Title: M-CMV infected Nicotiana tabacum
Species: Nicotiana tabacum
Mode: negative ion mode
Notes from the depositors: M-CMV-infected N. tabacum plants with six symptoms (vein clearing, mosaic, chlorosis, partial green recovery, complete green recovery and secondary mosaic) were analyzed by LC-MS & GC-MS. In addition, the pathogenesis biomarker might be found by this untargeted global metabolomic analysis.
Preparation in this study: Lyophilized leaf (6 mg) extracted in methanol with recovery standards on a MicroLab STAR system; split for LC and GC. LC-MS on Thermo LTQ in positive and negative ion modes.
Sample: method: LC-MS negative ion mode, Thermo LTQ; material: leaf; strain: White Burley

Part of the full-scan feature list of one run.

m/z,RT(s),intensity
540.4,115,1.0e3
333.9,115,9.8e2
451.0,115,9.8e2
289.1,115,9.3e2
399.1,115,8.2e2
359.3,115,7.8e2
111.3,116,2.9e3
307.2,116,2.6e3
399.5,116,8.0e2
341.1,116,6.9e2
373.1,116,1.8e3
261.1,116,9.5e2
247.1,117,3.8e3
222.1,117,3.1e3
236.1,117,2.8e3
281.3,117,2.6e3
358.2,117,2.6e3
369.1,117,1.8e3
248.0,117,1.8e3
210.0,117,1.8e3
270.0,117,1.7e3
235.1,117,1.5e3
351.2,117,1.4e3
325.4,117,9.0e2
370.1,117,8.9e2
296.3,117,8.7e2
226.0,117,1.0e3
260.2,117,7.9e2
258.2,117,7.3e2
398.8,117,4.9e3
403.2,117,2.4e3
398.2,117,2.2e3
551.3,117,1.5e3
421.2,117,7.9e2
208.0,118,1.8e3
414.8,118,1.5e3
436.6,118,1.1e3
420.9,118,1.0e3
414.1,118,9.2e2
375.1,118,7.8e2
544.2,118,1.0e3
499.8,118,8.4e2
416.1,118,8.1e2
265.2,119,2.6e3
516.3,119,1.2e3
418.3,119,7.1e2
327.2,119,2.3e3
266.1,119,2.2e3
419.2,119,9.0e2
329.2,120,1.6e3
504.3,120,1.7e3
432.3,120,8.9e2
431.2,120,8.6e2
515.2,121,4.5e3
278.4,121,7.8e2
401.2,121,2.4e3
481.2,121,1.7e3
154.1,122,2.1e3
309.1,122,2.0e3
551.3,122,1.2e3
280.5,122,9.3e2
433.3,122,7.1e2
592.3,122,7.1e2
345.1,122,2.9e3
387.1,122,1.8e3
295.2,122,1.4e3
359.2,122,1.2e3
275.2,122,1.1e3
436.5,122,1.0e3
537.3,122,8.4e2
655.2,122,6.9e2
111.2,123,3.8e3
352.4,123,1.0e3
445.2,123,8.2e2
372.1,123,1.4e3
363.0,124,1.0e3
504.2,124,2.8e3
407.3,124,2.2e3
382.2,124,1.3e3
490.0,124,7.8e2
403.1,125,2.2e3
499.3,125,2.1e3
449.2,125,1.9e3
297.2,125,1.4e3
156.1,125,1.3e3
454.1,125,1.2e3
234.1,125,7.4e2
216.2,125,8.2e2
400.4,125,7.7e2
624.1,125,7.4e2
343.6,125,7.1e2
526.1,126,9.7e2
411.2,126,8.9e2
544.2,126,1.4e3
316.2,126,7.3e2
387.3,127,3.8e3
339.2,127,1.4e3
545.2,127,1.2e3
553.2,127,8.3e2
182.1,127,5.3e3
688.2,127,3.6e3
289.2,127,2.4e3
337.2,127,2.2e3
258.9,128,1.3e3
593.3,128,9.8e2
315.0,128,9.3e2
361.1,128,6.9e2
263.0,128,5.7e3
282.4,128,9.3e2
316.8,128,7.5e2
726.3,129,1.5e3
259.2,129,1.1e3
471.1,129,8.9e2
349.2,129,1.5e3
231.1,129,1.4e3
313.2,129,1.1e3
491.3,129,8.5e2
895.4,129,8.0e2
292.0,130,2.7e3
529.3,130,1.9e3
532.5,130,1.4e3
530.4,130,1.3e3
516.2,130,1.2e3
262.2,130,1.1e3
872.3,130,1.0e3
293.0,130,9.8e2
721.6,130,9.8e2
499.2,130,7.9e2
455.3,130,4.7e3
253.3,130,3.4e3
414.5,130,3.1e3
939.9,130,2.1e3
307.9,130,1.9e3
856.7,130,1.7e3
230.1,130,1.6e3
244.1,130,1.6e3
224.0,130,1.5e3
622.9,130,1.4e3
937.9,130,1.3e3
835.3,130,1.3e3
517.0,130,1.2e3
859.4,130,1.1e3
433.2,130,9.2e2
240.1,130,7.7e2
879.5,130,7.4e2
663.4,131,4.2e3
647.5,131,2.9e3
220.1,131,2.7e3
222.3,131,2.5e3
265.9,131,1.8e3
248.1,131,1.6e3
646.7,131,1.6e3
307.1,131,1.5e3
246.2,131,1.2e3
322.2,131,9.0e2
446.3,131,8.6e2
479.3,131,8.6e2
376.3,131,8.2e2
621.9,131,7.9e2
853.6,131,7.2e2
438.3,131,3.1e3
307.4,131,2.8e3
319.3,131,1.8e3
321.1,131,1.4e3
383.9,131,1.2e3
413.3,131,7.2e2
339.9,132,1.4e3
434.3,132,8.8e2
111.2,132,2.2e3
251.0,132,2.2e3
265.1,132,1.7e3
335.0,132,1.3e3
222.7,132,4.4e3
289.1,132,2.8e3
386.2,132,1.1e3
451.2,132,9.8e2
485.4,132,8.4e2
314.3,132,7.0e2
612.1,133,4.0e3
245.1,133,3.6e3
236.1,133,1.1e3
290.0,133,1.0e3
423.1,133,2.1e3
551.4,133,8.0e2
552.4,133,7.2e2
500.0,134,1.1e3
411.2,134,9.1e2
247.0,134,2.8e3
222.1,135,2.2e3
160.3,135,1.5e3
357.1,135,1.4e3
468.5,135,7.2e2
267.1,135,1.1e3
403.2,135,9.6e2
355.1,135,7.3e2
288.9,136,4.5e3
389.0,136,8.4e2
307.2,136,4.7e3
417.4,136,1.8e3
461.3,136,1.3e3
